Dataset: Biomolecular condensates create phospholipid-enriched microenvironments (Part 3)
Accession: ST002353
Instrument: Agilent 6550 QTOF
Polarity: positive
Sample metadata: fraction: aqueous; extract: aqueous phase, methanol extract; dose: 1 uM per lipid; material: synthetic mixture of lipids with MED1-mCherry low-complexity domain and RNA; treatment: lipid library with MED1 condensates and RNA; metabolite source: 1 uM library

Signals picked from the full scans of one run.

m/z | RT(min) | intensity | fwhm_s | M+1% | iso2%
462.362 | 17.63 | 2.3e3 | 5 | - | -
141.064 | 17.64 | 2.3e3 | 11 | - | -
231.094 | 17.64 | 1.9e3 | 8 | - | -
227.129 | 17.66 | 2.9e3 | 18 | - | -
289.175 | 17.66 | 2.5e3 | 18 | - | -
327.079 | 17.66 | 2.3e3 | 30 | - | -
331.023 | 17.66 | 2.3e3 | 15 | - | -
204.123 | 17.66 | 2.2e3 | 9 | - | -
321.274 | 17.66 | 2.0e3 | 14 | - | -
357.311 | 17.66 | 2.0e3 | 17 | - | -
451.318 | 17.66 | 1.9e3 | 24 | - | -
178.017 | 17.68 | 1.8e3 | 6 | - | -
309.280 | 17.69 | 2.0e3 | 18 | - | -
250.185 | 17.69 | 1.9e3 | 10 | - | -
285.240 | 17.71 | 3.4e3 | 7 | - | -
280.208 | 17.71 | 2.9e3 | 35 | - | -
762.044 | 17.71 | 2.8e3 | 87 | - | -
231.096 | 17.71 | 2.7e3 | 13 | - | -
232.154 | 17.71 | 2.1e3 | 7 | - | -
287.124 | 17.73 | 2.5e3 | 14 | - | -
367.257 | 17.73 | 2.3e3 | 6 | - | -
739.062 | 17.74 | 1.2e4 | 127 | - | -
155.078 | 17.74 | 2.4e3 | 14 | - | -
377.303 | 17.74 | 2.3e3 | 16 | - | -
276.159 | 17.74 | 1.9e3 | 14 | - | -
286.208 | 17.76 | 3.0e3 | 16 | - | -
529.925 | 17.76 | 2.8e3 | 40 | - | -
331.222 | 17.76 | 2.7e3 | 9 | - | -
253.216 | 17.76 | 2.3e3 | 25 | - | -
210.193 | 17.76 | 2.3e3 | 24 | - | -
133.098 | 17.77 | 9.1e3 | 17 | - | -
203.143 | 17.77 | 2.5e3 | 36 | - | -
357.239 | 17.77 | 2.1e3 | 7 | - | -
457.042 | 17.79 | 7.2e3 | 95 | - | -
163.042 | 17.79 | 2.3e3 | 15 | - | -
223.131 | 17.81 | 3.7e3 | 6 | - | -
273.218 | 17.81 | 3.4e3 | 18 | - | -
193.123 | 17.81 | 2.3e3 | 6 | - | -
731.096 | 17.82 | 5.0e3 | 120 | - | -
740.063 | 17.82 | 3.7e3 | 114 | - | -
273.181 | 17.82 | 3.3e3 | 16 | - | -
259.165 | 17.82 | 2.7e3 | 22 | - | -
204.121 | 17.82 | 2.3e3 | 9 | - | -
181.085 | 17.82 | 2.1e3 | 18 | - | -
273.110 | 17.82 | 2.0e3 | 10 | - | -
210.119 | 17.84 | 3.4e3 | 23 | - | -
319.261 | 17.86 | 2.8e3 | 16 | - | -
383.146 | 17.86 | 2.4e3 | 8 | - | -
636.942 | 17.86 | 2.4e3 | 26 | - | -
413.157 | 17.86 | 2.0e3 | 6 | - | -
147.113 | 17.88 | 1.6e4 | 24 | - | -
464.029 | 17.88 | 1.8e3 | 13 | - | -
338.065 | 17.89 | 2.5e4 | 146 | - | -
313.197 | 17.89 | 3.4e3 | 6 | - | -
217.109 | 17.89 | 3.0e3 | 12 | - | -
355.222 | 17.89 | 2.6e3 | 18 | - | -
129.102 | 17.89 | 2.4e3 | 9 | - | -
275.256 | 17.89 | 2.2e3 | 10 | - | -
264.243 | 17.89 | 2.0e3 | 12 | - | -
179.069 | 17.89 | 1.9e3 | 8 | - | -
341.270 | 17.91 | 4.9e3 | 12 | - | -
355.288 | 17.91 | 3.6e3 | 9 | - | -
336.078 | 17.91 | 2.9e3 | 65 | - | -
353.170 | 17.91 | 2.8e3 | 9 | - | -
361.022 | 17.91 | 2.4e3 | 9 | - | -
331.025 | 17.91 | 2.2e3 | 9 | - | -
202.991 | 17.92 | 5.3e3 | 71 | - | -
208.171 | 17.92 | 2.4e3 | 22 | - | -
303.269 | 17.92 | 1.9e3 | 6 | - | -
343.295 | 17.92 | 1.8e3 | 12 | - | -
273.177 | 17.94 | 3.2e3 | 10 | - | -
551.081 | 17.94 | 2.7e3 | 34 | - | -
312.996 | 17.94 | 2.5e3 | 14 | - | -
183.970 | 17.94 | 2.1e3 | 21 | - | -
318.915 | 17.94 | 1.9e3 | 14 | - | -
250.186 | 17.94 | 1.8e3 | 7 | - | -
583.008 | 17.96 | 4.2e3 | 55 | - | -
398.164 | 17.96 | 4.0e3 | 72 | - | -
271.200 | 17.96 | 3.0e3 | 25 | - | -
167.106 | 17.96 | 2.1e3 | 19 | - | -
257.209 | 17.96 | 2.0e3 | 9 | - | -
239.089 | 17.96 | 2.0e3 | 16 | - | -
546.894 | 17.97 | 2.4e3 | 10 | - | -
289.214 | 17.97 | 2.3e3 | 38 | - | -
366.096 | 17.97 | 1.9e3 | 4 | - | -
393.297 | 17.99 | 3.9e3 | 125 | - | -
339.002 | 17.99 | 3.3e3 | 40 | - | -
361.161 | 17.99 | 3.3e3 | 92 | - | -
599.004 | 17.99 | 2.3e3 | 11 | - | -
178.017 | 17.99 | 2.2e3 | 12 | - | -
323.007 | 18.01 | 8.8e3 | 56 | - | -
256.999 | 18.01 | 4.8e3 | 68 | - | -
405.011 | 18.01 | 4.2e3 | 53 | - | -
753.078 | 18.01 | 4.0e3 | 108 | - | -
464.995 | 18.01 | 3.7e3 | 50 | - | -
323.156 | 18.01 | 2.6e3 | 21 | - | -
318.982 | 18.01 | 2.5e3 | 14 | - | -
456.965 | 18.01 | 2.1e3 | 15 | - | -
386.257 | 18.01 | 2.1e3 | 9 | - | -
226.988 | 18.02 | 4.4e4 | 64 | - | -
479.024 | 18.02 | 8.8e3 | 90 | - | -
199.170 | 18.02 | 5.0e3 | 77 | - | -
300.988 | 18.02 | 3.8e3 | 67 | - | -
396.046 | 18.02 | 3.8e3 | 79 | - | -
620.938 | 18.02 | 2.7e3 | 23 | - | -
695.006 | 18.02 | 2.6e3 | 31 | - | -
275.199 | 18.02 | 2.4e3 | 20 | - | -
399.314 | 18.02 | 2.3e3 | 12 | - | -
300.223 | 18.02 | 1.8e3 | 7 | - | -
404.870 | 18.02 | 1.8e3 | 8 | - | -
366.997 | 18.04 | 1.7e4 | 54 | - | -
449.000 | 18.04 | 1.7e4 | 49 | - | -
184.969 | 18.04 | 9.1e3 | 98 | - | -
374.963 | 18.04 | 3.3e3 | 52 | - | -
285.997 | 18.04 | 3.2e3 | 47 | - | -
289.240 | 18.04 | 2.9e3 | 7 | - | -
228.233 | 18.04 | 2.7e3 | 24 | - | -
317.206 | 18.04 | 2.5e3 | 13 | - | -
590.986 | 18.04 | 2.2e3 | 10 | - | -
207.136 | 18.04 | 2.1e3 | 12 | - | -
331.260 | 18.04 | 2.1e3 | 10 | - | -
254.935 | 18.04 | 2.0e3 | 19 | - | -
783.026 | 18.06 | 8.2e3 | 92 | 26 | -
463.168 | 18.06 | 6.6e3 | 69 | - | -
598.956 | 18.06 | 4.5e3 | 74 | - | -
106.996 | 18.06 | 3.7e3 | 78 | - | -
210.118 | 18.06 | 2.9e3 | 7 | - | -
560.049 | 18.06 | 2.7e3 | 56 | - | -
265.214 | 18.06 | 2.6e3 | 30 | - | -
335.331 | 18.06 | 2.6e3 | 10 | - | -
245.188 | 18.06 | 2.2e3 | 16 | - | -
193.121 | 18.06 | 2.2e3 | 13 | - | -
182.079 | 18.06 | 2.1e3 | 35 | - | -
288.949 | 18.06 | 1.9e3 | 14 | - | -
239.199 | 18.06 | 1.8e3 | 7 | - | -
761.044 | 18.07 | 9.0e3 | 103 | - | -
567.014 | 18.07 | 8.9e3 | 48 | - | -
641.051 | 18.07 | 5.3e3 | 51 | - | -
227.160 | 18.07 | 4.5e3 | 18 | - | -
649.017 | 18.07 | 3.8e3 | 46 | - | -
313.145 | 18.07 | 3.1e3 | 16 | - | -
486.014 | 18.07 | 2.8e3 | 54 | - | -
235.203 | 18.07 | 2.8e3 | 5 | - | -
532.006 | 18.07 | 2.2e3 | 10 | - | -
141.066 | 18.07 | 1.9e3 | 15 | - | -
270.002 | 18.09 | 4.2e4 | 58 | - | -
403.008 | 18.09 | 3.3e4 | 76 | 14 | -
477.045 | 18.09 | 1.4e4 | 64 | - | -
597.011 | 18.09 | 7.9e3 | 44 | - | -
435.030 | 18.09 | 3.2e3 | 33 | - | -
665.011 | 18.09 | 2.6e3 | 29 | - | -
385.132 | 18.09 | 2.0e3 | 7 | - | -
559.048 | 18.11 | 8.8e3 | 56 | - | -
468.971 | 18.11 | 5.3e3 | 51 | - | -
486.927 | 18.11 | 3.8e3 | 47 | - | -
355.290 | 18.11 | 3.6e3 | 9 | - | -
273.219 | 18.11 | 3.3e3 | 11 | - | -
546.998 | 18.11 | 3.0e3 | 45 | - | -
511.189 | 18.11 | 2.9e3 | 55 | - | -
408.943 | 18.11 | 2.8e3 | 30 | - | -
568.930 | 18.11 | 2.7e3 | 31 | - | -
275.168 | 18.11 | 2.5e3 | 13 | - | -
381.165 | 18.12 | 2.4e4 | 96 | - | -
159.001 | 18.12 | 1.7e4 | 81 | - | -
120.987 | 18.12 | 1.2e4 | 89 | - | -
463.029 | 18.12 | 1.1e4 | 65 | - | -
292.960 | 18.12 | 7.6e3 | 53 | - | -
443.001 | 18.12 | 3.2e3 | 77 | - | -
219.103 | 18.12 | 2.5e3 | 37 | - | -
172.980 | 18.12 | 2.3e3 | 27 | - | -
395.042 | 18.14 | 2.7e4 | 85 | - | -
485.011 | 18.14 | 1.8e4 | 60 | - | -
455.063 | 18.14 | 6.2e3 | 84 | - | -
285.108 | 18.14 | 4.1e3 | 91 | - | -
326.940 | 18.14 | 3.8e3 | 82 | - | -
162.941 | 18.14 | 3.6e3 | 60 | - | -
575.043 | 18.14 | 3.2e3 | 60 | - | -
478.048 | 18.14 | 2.8e3 | 55 | - | -
365.265 | 18.14 | 2.7e3 | 30 | - | -
450.003 | 18.14 | 2.5e3 | 26 | - | -
354.237 | 18.14 | 2.4e3 | 25 | - | -
177.014 | 18.16 | 3.2e4 | 105 | - | -
284.994 | 18.16 | 3.2e4 | 64 | - | -
515.008 | 18.16 | 2.5e4 | 42 | 16 | -
296.210 | 18.16 | 3.9e3 | 12 | - | -
390.989 | 18.16 | 3.7e3 | 19 | - | -
287.236 | 18.16 | 3.1e3 | 12 | - | -
679.014 | 18.16 | 3.0e3 | 40 | - | -
155.107 | 18.16 | 2.8e3 | 12 | - | -
318.981 | 18.16 | 2.6e3 | 28 | - | -
183.970 | 18.16 | 2.5e3 | 36 | - | -
292.195 | 18.16 | 2.3e3 | 10 | - | -
210.193 | 18.16 | 2.1e3 | 11 | - | -
397.160 | 18.17 | 1.5e4 | 97 | - | -
62.981 | 18.17 | 1.2e4 | 72 | - | -
531.003 | 18.17 | 1.1e4 | 45 | - | -
437.153 | 18.17 | 1.0e4 | 81 | - | -
341.020 | 18.17 | 7.6e3 | 60 | - | -
479.163 | 18.17 | 4.8e3 | 69 | - | -
65.018 | 18.17 | 4.0e3 | 84 | - | -
